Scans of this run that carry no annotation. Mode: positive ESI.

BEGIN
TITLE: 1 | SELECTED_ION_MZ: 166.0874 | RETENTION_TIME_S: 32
93.073, 22 / 103.056, 464 / 104.061, 42 / 107.051, 72 / 120.083, 999 / 121.086, 152 / 166.086, 40
END

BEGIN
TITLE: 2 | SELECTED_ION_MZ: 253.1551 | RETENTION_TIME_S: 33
117.036, 40 / 123.046, 594 / 124.050, 60 / 135.045, 244 / 137.061, 37 / 145.030, 207 / 146.033, 41 / 163.040, 999 / 164.044, 232 / 165.055, 409
166.059, 80 / 234.113, 44 / 236.128, 756 / 237.130, 89 / 251.139, 54 / 253.155, 213
END

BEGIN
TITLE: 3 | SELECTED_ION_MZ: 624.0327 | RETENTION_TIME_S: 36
289.942, 11 / 290.928, 10 / 331.954, 15 / 351.958, 13 / 393.970, 35 / 413.977, 20 / 415.973, 21 / 455.986, 27 / 457.981, 13 / 475.993, 28
477.988, 60 / 540.005, 123 / 541.006, 16 / 558.014, 39 / 622.029, 999 / 624.032, 20
END

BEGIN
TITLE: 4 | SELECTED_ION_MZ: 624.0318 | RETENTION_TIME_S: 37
287.947, 12 / 289.944, 11 / 331.954, 18 / 393.971, 34 / 413.976, 21 / 415.973, 17 / 455.987, 24 / 475.992, 33 / 477.987, 56 / 540.004, 122
541.007, 16 / 558.016, 43 / 622.029, 999 / 624.031, 20
END

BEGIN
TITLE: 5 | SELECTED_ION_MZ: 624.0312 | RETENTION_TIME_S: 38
331.954, 18 / 351.959, 18 / 393.970, 35 / 413.975, 18 / 415.973, 17 / 455.988, 18 / 457.980, 11 / 475.993, 31 / 477.987, 44 / 540.004, 120
541.008, 14 / 558.014, 40 / 622.029, 999 / 624.032, 18
END

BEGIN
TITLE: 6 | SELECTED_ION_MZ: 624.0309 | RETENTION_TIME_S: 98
269.936, 11 / 289.945, 16 / 331.953, 20 / 351.959, 15 / 393.970, 36 / 413.976, 26 / 415.971, 24 / 455.986, 35 / 457.981, 14 / 475.992, 38
477.988, 48 / 540.005, 139 / 541.005, 16 / 558.015, 47 / 622.029, 999 / 624.032, 21
END

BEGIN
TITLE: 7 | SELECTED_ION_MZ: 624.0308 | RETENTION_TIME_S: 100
289.943, 13 / 290.927, 10 / 331.954, 19 / 351.959, 16 / 393.969, 51 / 395.967, 10 / 413.977, 30 / 415.972, 18 / 455.986, 33 / 475.993, 34
477.988, 60 / 540.004, 132 / 541.006, 20 / 558.015, 46 / 622.029, 999 / 624.030, 24
END

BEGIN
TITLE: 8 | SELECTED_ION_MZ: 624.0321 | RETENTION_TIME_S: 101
289.943, 13 / 331.953, 22 / 351.958, 12 / 393.969, 31 / 413.976, 22 / 415.972, 22 / 455.986, 26 / 457.982, 10 / 475.992, 33 / 477.987, 51
540.004, 123 / 541.006, 16 / 558.015, 44 / 622.029, 999 / 624.030, 20
END

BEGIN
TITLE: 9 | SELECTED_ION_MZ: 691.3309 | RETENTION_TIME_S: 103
129.139, 44 / 620.260, 106 / 622.023, 61 / 689.319, 178 / 691.330, 999
END

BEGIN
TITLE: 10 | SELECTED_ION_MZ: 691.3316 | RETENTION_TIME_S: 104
112.114, 32 / 129.139, 22 / 221.117, 19 / 620.257, 76 / 621.259, 27 / 674.313, 22 / 689.314, 90 / 691.330, 999
END

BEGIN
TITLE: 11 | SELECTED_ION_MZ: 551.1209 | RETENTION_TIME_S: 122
117.034, 52 / 135.046, 98 / 145.030, 65 / 163.040, 999 / 164.044, 147 / 218.995, 49 / 231.014, 49 / 237.004, 47 / 255.019, 44 / 374.072, 91
377.079, 68 / 387.055, 79 / 393.047, 111 / 397.081, 47 / 405.068, 79 / 411.059, 161 / 429.069, 113 / 430.074, 62
END

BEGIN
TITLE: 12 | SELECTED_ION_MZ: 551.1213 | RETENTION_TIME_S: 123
117.037, 34 / 135.044, 56 / 145.030, 81 / 163.040, 999 / 164.044, 54 / 237.013, 43 / 255.014, 35 / 374.068, 33 / 411.057, 100 / 413.058, 35
429.067, 145 / 430.068, 40
END

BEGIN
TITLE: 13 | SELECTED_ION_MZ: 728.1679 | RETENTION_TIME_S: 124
145.031, 22 / 163.040, 445 / 164.042, 56 / 185.020, 30 / 197.044, 21 / 215.052, 45 / 293.181, 16 / 343.065, 18 / 355.103, 29 / 359.075, 78
374.073, 26 / 377.084, 999 / 378.085, 129 / 387.056, 35 / 393.046, 49 / 411.058, 75 / 429.067, 44 / 585.108, 27
END

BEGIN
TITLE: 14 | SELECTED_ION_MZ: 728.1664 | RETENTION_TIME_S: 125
163.040, 525 / 177.056, 347 / 178.060, 62 / 323.158, 54 / 359.068, 62 / 377.084, 999 / 378.085, 143 / 429.061, 54 / 725.347, 60
END

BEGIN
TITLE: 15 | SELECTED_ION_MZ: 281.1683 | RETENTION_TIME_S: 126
100.076, 38 / 112.114, 299 / 123.046, 562 / 124.050, 59 / 129.140, 190 / 137.060, 58 / 147.046, 43 / 150.032, 48 / 153.056, 999 / 154.060, 100
163.040, 38 / 165.055, 109 / 178.028, 102 / 193.050, 225 / 194.052, 52 / 222.113, 435 / 223.117, 81 / 252.122, 240
END

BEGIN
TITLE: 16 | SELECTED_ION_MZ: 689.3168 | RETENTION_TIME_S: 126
112.115, 36 / 129.140, 48 / 163.038, 67 / 539.995, 37 / 543.175, 36 / 602.241, 44 / 618.235, 66 / 620.258, 91 / 633.325, 53 / 661.319, 58
672.299, 58 / 689.315, 999
END

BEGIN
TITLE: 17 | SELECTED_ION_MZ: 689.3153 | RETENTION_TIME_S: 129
110.096, 22 / 112.113, 21 / 155.120, 16 / 163.043, 17 / 222.111, 27 / 333.181, 22 / 504.170, 17 / 521.191, 25 / 618.251, 27 / 619.242, 18
620.257, 37 / 633.321, 21 / 661.317, 29 / 662.317, 35 / 671.307, 31 / 672.295, 34 / 674.317, 20 / 689.315, 999
END

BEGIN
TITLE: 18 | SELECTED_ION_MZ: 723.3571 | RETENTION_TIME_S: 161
193.051, 111 / 220.096, 73 / 222.113, 999 / 223.117, 156 / 250.107, 118 / 252.123, 281 / 275.138, 78 / 287.055, 222 / 293.186, 356 / 294.189, 74
510.258, 351 / 511.263, 101 / 529.299, 118 / 531.315, 184 / 689.314, 129 / 691.331, 209 / 721.343, 155 / 723.358, 338
END

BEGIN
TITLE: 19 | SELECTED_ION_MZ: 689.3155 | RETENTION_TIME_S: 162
123.042, 86 / 163.041, 80 / 165.057, 70 / 220.098, 321 / 221.130, 86 / 222.114, 999 / 234.117, 81 / 291.170, 100 / 293.186, 229 / 384.146, 91
455.212, 244 / 472.240, 89 / 473.229, 106 / 527.280, 71 / 529.300, 107 / 661.320, 156 / 662.325, 66 / 689.314, 749
END

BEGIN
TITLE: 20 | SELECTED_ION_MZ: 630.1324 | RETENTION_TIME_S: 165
129.057, 91 / 201.006, 214 / 219.018, 119 / 245.029, 102 / 303.051, 999 / 304.055, 119 / 305.054, 88 / 324.025, 103 / 325.029, 137 / 325.057, 130
331.099, 563 / 340.995, 101 / 359.004, 139 / 377.018, 261 / 395.026, 135 / 419.030, 154 / 487.080, 81 / 503.048, 79
END

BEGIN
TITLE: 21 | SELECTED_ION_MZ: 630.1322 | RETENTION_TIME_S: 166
182.997, 169 / 185.014, 141 / 193.051, 114 / 201.011, 231 / 219.017, 200 / 222.112, 120 / 303.051, 999 / 304.055, 159 / 324.022, 155 / 325.033, 206
331.099, 805 / 334.061, 250 / 340.996, 140 / 359.009, 217 / 377.017, 375 / 395.027, 166 / 485.032, 136 / 503.049, 134
END

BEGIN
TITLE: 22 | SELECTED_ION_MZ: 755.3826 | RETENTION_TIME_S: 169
193.050, 334 / 222.113, 999 / 223.117, 204 / 250.108, 136 / 252.124, 365 / 293.186, 687 / 294.190, 121 / 317.064, 163 / 323.196, 134 / 531.316, 596
532.318, 160 / 557.294, 175 / 561.325, 165 / 721.342, 101 / 723.357, 935 / 724.357, 419 / 753.368, 197 / 755.384, 323
END

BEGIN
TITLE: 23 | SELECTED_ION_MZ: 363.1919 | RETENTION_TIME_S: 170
112.113, 49 / 123.045, 420 / 124.049, 49 / 129.140, 50 / 137.061, 25 / 153.056, 999 / 154.060, 86 / 165.055, 100 / 167.070, 30 / 178.027, 24
193.050, 101 / 222.113, 750 / 223.117, 106 / 252.122, 166 / 293.186, 444 / 294.191, 63 / 312.086, 23 / 323.197, 79
END

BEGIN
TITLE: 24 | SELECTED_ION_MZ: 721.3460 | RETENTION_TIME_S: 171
153.056, 60 / 165.055, 47 / 193.049, 103 / 222.113, 999 / 223.115, 46 / 250.107, 67 / 251.139, 53 / 252.124, 488 / 293.186, 752 / 323.197, 149
487.242, 57 / 504.270, 50 / 529.301, 69 / 531.316, 205 / 561.324, 87 / 689.315, 263 / 690.321, 92 / 721.350, 146
END

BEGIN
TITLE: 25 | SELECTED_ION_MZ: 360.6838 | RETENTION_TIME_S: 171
112.113, 52 / 123.046, 573 / 124.049, 44 / 129.140, 49 / 137.060, 62 / 153.056, 999 / 154.059, 55 / 165.055, 137 / 193.050, 156 / 222.114, 816
223.116, 73 / 252.124, 157 / 270.149, 47 / 293.186, 417 / 294.189, 59 / 312.086, 59 / 323.198, 71 / 360.683, 49
END

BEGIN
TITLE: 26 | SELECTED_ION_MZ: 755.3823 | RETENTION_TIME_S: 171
153.054, 129 / 193.050, 336 / 220.097, 142 / 222.113, 999 / 223.119, 165 / 252.125, 613 / 293.186, 664 / 317.065, 372 / 323.196, 330 / 324.199, 129
561.322, 283 / 562.326, 175 / 720.353, 165 / 721.347, 173 / 723.357, 359 / 724.362, 204 / 753.369, 465 / 755.382, 500
END

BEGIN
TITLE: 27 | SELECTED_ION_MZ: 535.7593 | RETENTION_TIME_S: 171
112.079, 98 / 145.052, 243 / 157.102, 108 / 167.072, 87 / 222.113, 86 / 253.196, 217 / 271.205, 94 / 412.318, 112 / 456.196, 539 / 456.698, 337
457.204, 285 / 457.707, 163 / 526.755, 999 / 527.256, 523 / 527.761, 431 / 528.262, 226 / 528.758, 98 / 535.759, 99
END

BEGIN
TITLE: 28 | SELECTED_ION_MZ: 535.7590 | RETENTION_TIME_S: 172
112.077, 112 / 133.051, 50 / 145.049, 65 / 147.118, 47 / 161.135, 47 / 163.061, 59 / 253.196, 78 / 412.323, 140 / 430.330, 57 / 456.196, 339
456.697, 134 / 457.202, 229 / 457.706, 131 / 458.207, 62 / 526.754, 999 / 527.255, 466 / 527.757, 348 / 528.259, 177
END

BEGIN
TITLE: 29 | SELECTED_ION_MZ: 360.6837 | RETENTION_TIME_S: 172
112.114, 155 / 123.046, 559 / 129.140, 187 / 137.060, 79 / 153.056, 795 / 163.039, 158 / 165.056, 162 / 178.027, 329 / 179.030, 92 / 193.050, 818
194.053, 95 / 220.097, 78 / 222.113, 999 / 223.116, 135 / 252.123, 93 / 293.186, 497 / 294.190, 91 / 323.194, 87
END

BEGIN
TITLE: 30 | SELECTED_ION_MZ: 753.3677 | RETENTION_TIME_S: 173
193.050, 428 / 222.112, 999 / 250.107, 286 / 252.122, 279 / 291.170, 183 / 293.186, 746 / 294.188, 183 / 321.181, 245 / 323.198, 237 / 559.309, 293
561.326, 228 / 719.325, 208 / 720.348, 211 / 721.344, 181 / 722.350, 115 / 723.353, 280 / 751.355, 625 / 753.364, 470
END

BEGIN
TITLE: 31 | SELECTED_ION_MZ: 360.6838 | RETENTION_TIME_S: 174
112.114, 101 / 123.046, 461 / 129.139, 53 / 137.061, 66 / 150.031, 109 / 153.057, 239 / 163.039, 143 / 165.056, 168 / 178.027, 330 / 193.050, 844
194.055, 128 / 222.113, 999 / 223.114, 142 / 252.124, 83 / 270.149, 53 / 284.087, 55 / 293.186, 391 / 294.188, 112
END

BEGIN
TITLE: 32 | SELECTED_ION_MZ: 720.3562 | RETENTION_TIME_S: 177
165.057, 88 / 193.051, 469 / 220.098, 118 / 222.113, 999 / 223.118, 178 / 250.108, 161 / 291.170, 175 / 293.186, 720 / 294.189, 105 / 482.231, 82
527.286, 82 / 527.759, 84 / 529.301, 371 / 530.305, 95 / 531.315, 526 / 532.320, 92 / 691.327, 88 / 720.357, 564
END

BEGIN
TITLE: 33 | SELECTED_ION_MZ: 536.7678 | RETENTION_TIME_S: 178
112.077, 64 / 145.051, 48 / 161.133, 32 / 163.061, 25 / 414.337, 95 / 415.339, 25 / 456.196, 87 / 456.699, 32 / 457.205, 193 / 457.706, 104
458.207, 43 / 526.755, 331 / 527.257, 193 / 527.762, 999 / 528.263, 565 / 528.765, 196 / 529.267, 56 / 536.765, 53
END

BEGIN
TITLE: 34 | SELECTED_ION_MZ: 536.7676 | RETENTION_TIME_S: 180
112.077, 57 / 145.050, 43 / 161.134, 33 / 163.060, 25 / 253.195, 37 / 255.211, 25 / 414.336, 74 / 456.196, 130 / 456.698, 78 / 457.204, 233
457.708, 86 / 526.755, 277 / 527.257, 142 / 527.763, 999 / 528.264, 567 / 528.765, 217 / 529.265, 56 / 536.768, 39
END

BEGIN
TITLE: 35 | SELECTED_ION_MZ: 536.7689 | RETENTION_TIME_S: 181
112.077, 50 / 145.051, 21 / 161.134, 25 / 163.062, 20 / 414.336, 94 / 415.339, 17 / 456.198, 21 / 456.697, 18 / 457.206, 137 / 457.708, 66
458.207, 17 / 526.755, 38 / 527.254, 25 / 527.764, 999 / 528.265, 527 / 528.766, 173 / 529.269, 48 / 536.766, 17
END

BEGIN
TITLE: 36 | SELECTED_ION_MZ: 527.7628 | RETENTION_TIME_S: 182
97.032, 116 / 112.077, 110 / 115.041, 157 / 127.040, 124 / 133.050, 93 / 145.051, 329 / 161.135, 77 / 163.061, 231 / 255.211, 192 / 273.221, 170
295.099, 133 / 414.337, 999 / 415.339, 380 / 416.341, 81 / 432.345, 456 / 433.349, 144 / 435.273, 119 / 527.760, 88
END

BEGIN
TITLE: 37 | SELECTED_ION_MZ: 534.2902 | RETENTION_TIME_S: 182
112.076, 36 / 127.041, 27 / 145.051, 55 / 161.134, 71 / 163.061, 36 / 255.212, 42 / 273.221, 27 / 414.336, 113 / 415.338, 26 / 432.346, 42
457.206, 382 / 457.707, 148 / 458.207, 44 / 526.754, 47 / 527.254, 27 / 527.763, 999 / 528.264, 408 / 528.765, 116
END

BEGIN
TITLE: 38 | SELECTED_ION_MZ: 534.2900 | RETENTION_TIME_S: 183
127.040, 33 / 145.050, 71 / 161.134, 93 / 163.061, 32 / 255.210, 92 / 414.336, 121 / 415.338, 43 / 432.346, 75 / 435.274, 37 / 456.198, 86
457.206, 722 / 457.707, 287 / 458.207, 68 / 526.754, 99 / 527.256, 38 / 527.763, 999 / 528.264, 390 / 528.765, 142
END

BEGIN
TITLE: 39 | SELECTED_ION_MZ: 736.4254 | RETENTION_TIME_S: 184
162.127, 6 / 222.113, 9 / 736.426, 999
END

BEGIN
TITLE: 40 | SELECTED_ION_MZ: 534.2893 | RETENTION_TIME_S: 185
112.077, 53 / 115.041, 66 / 127.040, 57 / 145.050, 86 / 147.119, 55 / 161.134, 153 / 255.212, 65 / 414.335, 172 / 456.196, 164 / 456.701, 92
457.204, 785 / 457.707, 278 / 526.756, 263 / 527.255, 92 / 527.762, 999 / 528.263, 382 / 528.763, 195 / 529.263, 59
END

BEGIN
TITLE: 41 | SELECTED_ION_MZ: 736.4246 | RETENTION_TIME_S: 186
123.044, 8 / 162.128, 8 / 163.040, 6 / 165.055, 6 / 193.049, 12 / 222.112, 42 / 236.128, 8 / 250.111, 7 / 293.188, 7 / 394.310, 6
574.364, 5 / 736.424, 999
END

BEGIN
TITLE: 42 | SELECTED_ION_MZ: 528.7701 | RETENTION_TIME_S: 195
127.040, 49 / 145.051, 80 / 163.059, 62 / 193.051, 80 / 255.211, 74 / 273.222, 41 / 416.354, 102 / 417.354, 52 / 457.206, 131 / 457.710, 89
458.199, 49 / 462.745, 38 / 519.759, 75 / 520.260, 100 / 520.755, 37 / 523.749, 51 / 526.752, 37 / 528.769, 999
END

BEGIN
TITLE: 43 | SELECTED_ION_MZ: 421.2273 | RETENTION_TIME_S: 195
106.030, 222 / 109.033, 68 / 123.048, 97 / 124.041, 321 / 162.128, 55 / 163.040, 46 / 208.059, 46 / 222.109, 49 / 250.071, 123 / 268.082, 303
340.201, 638 / 340.704, 182 / 341.203, 131 / 341.706, 105 / 412.319, 999 / 413.324, 218 / 414.334, 202 / 415.341, 77
END

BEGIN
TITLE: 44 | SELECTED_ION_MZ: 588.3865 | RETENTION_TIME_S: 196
123.045, 281 / 136.113, 302 / 137.119, 207 / 163.041, 195 / 177.055, 180 / 193.051, 207 / 222.112, 195 / 253.196, 473 / 255.214, 183 / 568.359, 469
569.357, 205 / 570.374, 333 / 571.381, 182 / 572.386, 406 / 573.393, 314 / 574.374, 317 / 586.369, 383 / 588.385, 999
END

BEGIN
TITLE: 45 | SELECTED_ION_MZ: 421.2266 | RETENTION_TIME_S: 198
106.030, 114 / 124.040, 460 / 125.041, 56 / 127.039, 106 / 250.072, 166 / 268.081, 442 / 269.088, 54 / 293.183, 81 / 340.200, 637 / 340.701, 247
341.208, 573 / 341.710, 292 / 342.210, 204 / 412.320, 999 / 413.324, 236 / 414.333, 663 / 415.341, 181 / 416.340, 71
END

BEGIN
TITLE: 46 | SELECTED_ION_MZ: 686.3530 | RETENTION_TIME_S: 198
137.059, 77 / 151.039, 54 / 155.118, 87 / 163.043, 68 / 191.069, 139 / 222.113, 130 / 293.184, 124 / 516.204, 89 / 587.287, 54 / 629.279, 58
671.324, 56 / 686.351, 999
END

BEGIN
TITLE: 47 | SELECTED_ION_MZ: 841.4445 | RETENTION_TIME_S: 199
162.126, 39 / 193.051, 73 / 222.116, 96 / 394.312, 62 / 841.445, 999
END

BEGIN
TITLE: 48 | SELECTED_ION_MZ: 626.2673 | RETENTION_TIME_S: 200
127.040, 63 / 145.050, 90 / 222.112, 67 / 289.939, 67 / 383.198, 80 / 398.312, 73 / 423.081, 174 / 441.085, 125 / 470.218, 81 / 476.992, 86
478.008, 73 / 478.992, 92 / 540.005, 91 / 541.007, 101 / 542.010, 74 / 622.028, 139 / 623.030, 999 / 624.031, 364
END

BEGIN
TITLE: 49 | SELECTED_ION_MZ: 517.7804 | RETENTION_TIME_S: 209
97.030, 45 / 115.041, 55 / 127.040, 64 / 133.051, 47 / 145.051, 180 / 161.134, 30 / 163.062, 114 / 223.062, 18 / 241.071, 18 / 255.212, 82
259.081, 19 / 273.222, 34 / 295.103, 35 / 398.342, 20 / 416.354, 999 / 417.356, 241 / 418.358, 38 / 435.274, 19
END

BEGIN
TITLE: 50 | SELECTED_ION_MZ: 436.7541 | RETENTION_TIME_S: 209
97.029, 31 / 114.093, 10 / 115.041, 21 / 127.041, 24 / 133.051, 18 / 145.051, 70 / 147.119, 11 / 161.134, 32 / 163.062, 69 / 241.074, 16
255.212, 51 / 273.221, 53 / 274.227, 12 / 398.343, 22 / 414.335, 17 / 416.353, 999 / 417.356, 242 / 418.359, 45
END

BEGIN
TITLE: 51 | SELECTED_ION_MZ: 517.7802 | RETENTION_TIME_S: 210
97.030, 43 / 115.041, 59 / 127.040, 66 / 133.051, 49 / 145.051, 204 / 161.133, 20 / 163.062, 140 / 241.071, 23 / 255.212, 90 / 259.082, 18
273.221, 43 / 295.102, 39 / 398.342, 15 / 414.336, 19 / 416.353, 999 / 417.356, 290 / 418.358, 41 / 435.274, 22
END

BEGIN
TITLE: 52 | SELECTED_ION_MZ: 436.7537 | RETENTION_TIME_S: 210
97.031, 22 / 115.041, 41 / 126.128, 11 / 127.040, 32 / 133.051, 11 / 145.051, 66 / 147.120, 13 / 161.135, 43 / 163.062, 51 / 255.212, 52
256.213, 17 / 273.221, 43 / 398.342, 27 / 399.344, 12 / 414.336, 34 / 416.352, 999 / 417.355, 288 / 418.359, 55
END

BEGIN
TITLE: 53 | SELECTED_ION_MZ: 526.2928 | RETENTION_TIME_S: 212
97.030, 102 / 115.040, 135 / 127.040, 114 / 133.051, 100 / 145.051, 305 / 161.134, 249 / 163.061, 168 / 255.212, 233 / 416.352, 946 / 417.355, 286
456.197, 128 / 457.206, 999 / 457.706, 451 / 462.749, 160 / 479.136, 119 / 519.765, 724 / 520.263, 639 / 520.765, 163
END

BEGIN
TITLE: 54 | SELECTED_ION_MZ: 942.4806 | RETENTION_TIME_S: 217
161.133, 41 / 166.122, 40 / 222.113, 95 / 940.467, 141 / 942.481, 999
END

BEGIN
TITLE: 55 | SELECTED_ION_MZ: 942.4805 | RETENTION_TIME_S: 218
162.129, 72 / 222.115, 82 / 395.309, 55 / 940.463, 239 / 942.481, 999
END

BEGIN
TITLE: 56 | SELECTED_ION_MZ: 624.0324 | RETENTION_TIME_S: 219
289.944, 10 / 331.955, 18 / 351.960, 11 / 393.970, 32 / 413.977, 18 / 415.971, 21 / 455.987, 28 / 475.992, 40 / 477.989, 49 / 540.005, 123
541.007, 17 / 558.016, 36 / 622.029, 999 / 624.031, 26
END

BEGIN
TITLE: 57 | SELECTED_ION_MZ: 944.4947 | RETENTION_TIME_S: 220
166.119, 60 / 940.460, 64 / 941.467, 51 / 942.479, 231 / 944.499, 999
END

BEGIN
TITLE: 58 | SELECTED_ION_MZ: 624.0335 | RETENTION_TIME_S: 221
289.944, 15 / 331.953, 21 / 351.959, 17 / 393.971, 34 / 413.976, 22 / 415.972, 18 / 455.986, 29 / 457.982, 12 / 475.993, 39 / 477.988, 59
540.005, 135 / 541.007, 15 / 558.015, 43 / 622.029, 999 / 624.032, 16
END

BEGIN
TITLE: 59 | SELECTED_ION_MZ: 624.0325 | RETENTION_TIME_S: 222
289.943, 13 / 331.954, 17 / 351.960, 11 / 393.971, 25 / 413.974, 16 / 415.971, 20 / 455.985, 23 / 475.992, 30 / 477.988, 47 / 540.005, 122
541.006, 16 / 558.014, 39 / 622.029, 999 / 624.032, 18
END

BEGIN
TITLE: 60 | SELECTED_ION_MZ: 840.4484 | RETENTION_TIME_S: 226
162.129, 62 / 163.132, 24 / 222.111, 53 / 293.188, 44 / 840.449, 999
END

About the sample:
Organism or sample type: Solanum lycopersicum
Instrument: maXis
This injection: method: maXis QTOF, C18, positive mode; material: petiole
Title: 3D Nightshade MaXis
Tags: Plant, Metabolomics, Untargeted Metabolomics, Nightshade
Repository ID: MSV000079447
